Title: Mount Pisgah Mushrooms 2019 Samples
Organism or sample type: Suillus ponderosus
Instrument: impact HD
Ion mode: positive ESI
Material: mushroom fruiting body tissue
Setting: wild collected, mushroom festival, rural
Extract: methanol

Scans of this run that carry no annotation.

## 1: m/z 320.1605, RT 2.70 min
136.0377:100 137.0216:94 320.1613:31 99.0265:9 110.0439:8 138.0254:8 120.0537:7 174.0649:7 302.1496:6 119.0101:6 130.0252:5 258.1185:5 187.1031:5 112.0109:4 276.1360:4 128.0529:4 277.0811:4

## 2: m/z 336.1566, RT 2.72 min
136.0378:100 137.0216:16 336.1562:14 318.1447:7

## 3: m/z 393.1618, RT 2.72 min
262.1523:100 136.0384:20 263.1547:14 130.0248:12 154.0271:5 120.0557:4

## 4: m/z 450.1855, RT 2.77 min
145.0376:100 177.0126:94 130.0252:91 199.0529:46 99.0269:37 195.0247:35 153.0437:27 177.9973:27 181.0419:20 306.0631:14 256.0788:12 127.0257:12 159.9848:10 288.0525:10 131.0227:10 175.0572:9 84.0151:9 231.0289:9 146.0408:8 274.0908:6 159.0617:5 211.0542:5

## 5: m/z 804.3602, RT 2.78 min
542.2028:100 804.3613:47 543.2050:31 514.2062:17 540.2014:12 786.3449:12 802.3687:12 515.2090:10 560.2133:8 286.0612:7 428.1243:7 544.2039:6 400.1393:6 524.2090:5 690.2867:5 346.0552:5 252.0343:5 120.0598:5 508.2043:4 129.0757:4 169.1139:4

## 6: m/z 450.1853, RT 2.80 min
145.0374:100 177.0123:91 130.0257:89 199.0526:45 99.0274:44 153.0428:29 195.0252:20 177.9980:18 84.0152:16 181.0413:13 127.0261:12 288.0538:11 91.9877:10 306.0636:8 112.0125:8 231.0262:8 159.9845:7 274.0881:7 175.0576:6 200.0542:6 129.0781:6 256.0798:6

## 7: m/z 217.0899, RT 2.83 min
155.0486:100 111.0169:59 173.0601:56 83.0196:51 113.0318:20 127.0501:19 101.0325:15 156.0519:9 99.0171:8 217.0906:6 88.9948:5 137.0369:5

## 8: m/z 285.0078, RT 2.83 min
108.0175:100 155.9895:74 92.0209:66 129.9913:11 93.0240:6 109.0199:5 110.0333:5

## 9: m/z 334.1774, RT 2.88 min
302.1488:100 334.1769:98 284.1377:63 136.0375:23 149.0732:22 178.0531:20 146.0237:19 174.0564:12 107.0583:12 303.1516:11 316.1650:10 285.1401:10 119.0098:8 121.0768:7 148.0394:7 131.0612:6 199.1143:5 159.0917:5 162.0542:4

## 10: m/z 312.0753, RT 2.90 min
220.0591:100 238.0703:66 248.0564:62 239.0546:60 266.0676:31 211.0577:26 165.0496:23 192.0617:22 223.0582:16 221.0596:16 249.0600:11 240.0581:11 268.0844:9 284.0814:7 160.0169:7 250.0669:7 193.0629:6 202.0448:6 251.0535:6 166.0489:5 91.0265:5 240.0870:5

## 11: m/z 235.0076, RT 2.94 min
204.9953:100 121.0028:97 149.0001:58 176.9973:38 135.9921:16 235.0084:16 223.0053:13 119.9938:12 205.9982:11 122.0053:9 179.0148:9 91.0249:8 107.9908:7 74.9898:6 175.9908:5 209.9978:5 95.0561:4 123.0140:4 119.0606:4

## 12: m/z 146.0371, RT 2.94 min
91.0254:100 118.0385:50 117.0314:44 92.0283:11 90.0170:9 105.9785:7 118.0164:5 123.9883:4 86.0290:4

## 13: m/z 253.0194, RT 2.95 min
204.9951:100 235.0074:96 121.0034:19 149.0008:16 176.9970:13 223.0069:11 220.9906:8 236.0125:8 205.9997:6

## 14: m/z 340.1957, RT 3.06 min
185.0784:100 127.0074:58 125.9981:15 296.2029:14 237.1232:12 186.0809:11 187.0768:5

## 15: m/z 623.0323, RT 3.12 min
623.0316:100 540.0037:88 477.9856:36 558.0154:30 475.9891:20 393.9638:20 455.9812:15 415.9673:12 413.9704:11 331.9439:10 541.0089:9 351.9510:8 289.9304:6 457.9781:6 478.9844:5 269.9228:5 291.9261:4

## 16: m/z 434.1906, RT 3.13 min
159.0621:100 162.0003:38 287.1302:28 202.1081:22 179.0282:19 127.0866:18 160.0681:15 233.0433:13 184.0924:11 75.9908:8 86.0688:8 146.0728:8 359.1556:8 185.0775:8 143.0086:7 88.9782:7 141.0499:7 109.0728:6 142.0089:6 120.0583:6 99.0516:6 288.1342:5

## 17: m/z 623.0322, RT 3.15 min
623.0324:100 540.0037:93 477.9856:35 558.0148:27 393.9637:21 475.9902:19 455.9825:15 413.9700:11 415.9667:11 331.9446:9 541.0073:7 351.9498:6 289.9314:6 457.9801:6 291.9268:5 353.9453:4 559.0179:4 373.9594:4 269.9248:4 290.9181:4

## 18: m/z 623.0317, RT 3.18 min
623.0319:100 540.0032:86 477.9855:34 558.0148:28 455.9823:19 393.9635:18 475.9903:18 413.9715:11 331.9430:10 415.9654:10 541.0067:9 351.9518:8 457.9795:7 289.9316:5 125.9666:4 373.9563:4 395.9583:4 329.9473:4

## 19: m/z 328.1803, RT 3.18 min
328.1799:100 284.1497:25 168.0587:11 212.0897:10 266.1379:9 270.1937:8 252.1810:8 95.0581:4 285.1586:4 238.1454:4 310.2265:3 267.1436:3 176.9965:3 153.1076:3 268.2128:3 218.1751:3 292.2166:3 169.0631:3 167.0520:3 310.1365:3 140.0798:2 254.1597:2

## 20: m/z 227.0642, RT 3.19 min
167.0394:100 185.0508:47 140.0259:16 186.0545:8

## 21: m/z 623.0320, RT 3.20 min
623.0318:100 540.0040:88 477.9842:34 558.0148:32 475.9906:21 393.9626:21 455.9838:19 413.9693:13 415.9656:12 331.9441:12 541.0045:11 351.9528:7 289.9308:5 457.9790:5 395.9577:5 373.9570:5

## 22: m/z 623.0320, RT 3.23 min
623.0318:100 540.0039:91 477.9867:37 558.0162:30 393.9633:22 475.9884:17 455.9828:16 415.9668:15 413.9720:12 331.9429:12 541.0101:10 351.9509:7 289.9314:6 457.9806:5 311.9386:4 333.9390:4 395.9593:4 353.9463:4

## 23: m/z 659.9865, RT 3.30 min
461.1427:100 279.0377:47 462.1425:19 439.1597:11 223.0741:11 245.0594:11 261.0264:9 261.0911:8 463.1415:8 495.1158:8 275.0663:7 481.1089:7 477.0966:6 297.0523:6 267.0427:6 415.2180:6 657.2847:5 658.3678:5 259.0627:5 501.1364:4 239.1031:4 280.0404:4

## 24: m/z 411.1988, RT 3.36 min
243.0751:100 225.0627:68 207.0520:44 244.0799:21 261.0864:16 208.0549:13 226.0671:11 337.1970:7 409.2076:6 179.0562:6 170.0455:6 223.0760:5 195.0898:5 294.1570:5 227.0674:4

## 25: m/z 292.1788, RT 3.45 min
132.0562:100 130.0410:15 105.0419:12 136.0378:11 133.0612:9 150.0687:5 204.9949:5 235.0075:5

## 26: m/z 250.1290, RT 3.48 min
154.0266:100 108.0170:88 81.0397:34 124.0520:24 79.0226:12 250.1272:12 128.0474:10 169.0516:10 204.1212:7 105.0451:7 136.0493:6 228.1311:6 148.0507:4

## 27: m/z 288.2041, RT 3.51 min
84.9989:100 288.2063:21 229.1268:16 98.0682:12 144.0791:8 177.0677:7 129.0564:5 87.0047:5 119.0605:5 95.0583:5 244.0976:5 136.0393:4

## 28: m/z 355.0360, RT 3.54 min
355.0343:100 204.9961:25 325.0240:24 98.0672:19 212.1821:19 176.9998:18 253.0355:18 271.0465:16 297.0247:15 353.0223:13 337.0272:11 309.0242:11 141.0788:11 281.0318:11 86.0663:10 187.0878:10 148.9991:10 327.0387:10 161.0018:9 189.0028:9 307.0222:8 225.0392:7

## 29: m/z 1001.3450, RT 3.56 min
136.0518:100 968.3254:19 1001.3464:17 207.0928:13 249.1447:12 137.0562:10 967.6522:10 968.6516:10 235.0910:9 251.0354:9 346.1618:8 102.0277:8 995.3358:8 86.0680:7 120.0553:7 968.9800:7 187.0509:7 958.6510:7 969.3281:7 962.9757:7 191.0976:6 277.1445:6

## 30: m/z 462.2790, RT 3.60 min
462.2802:100 444.2701:32 136.0380:25 445.2732:9 426.2591:6 330.1980:5 416.2692:4 152.0355:4 386.7426:3 112.0871:3 230.1039:3
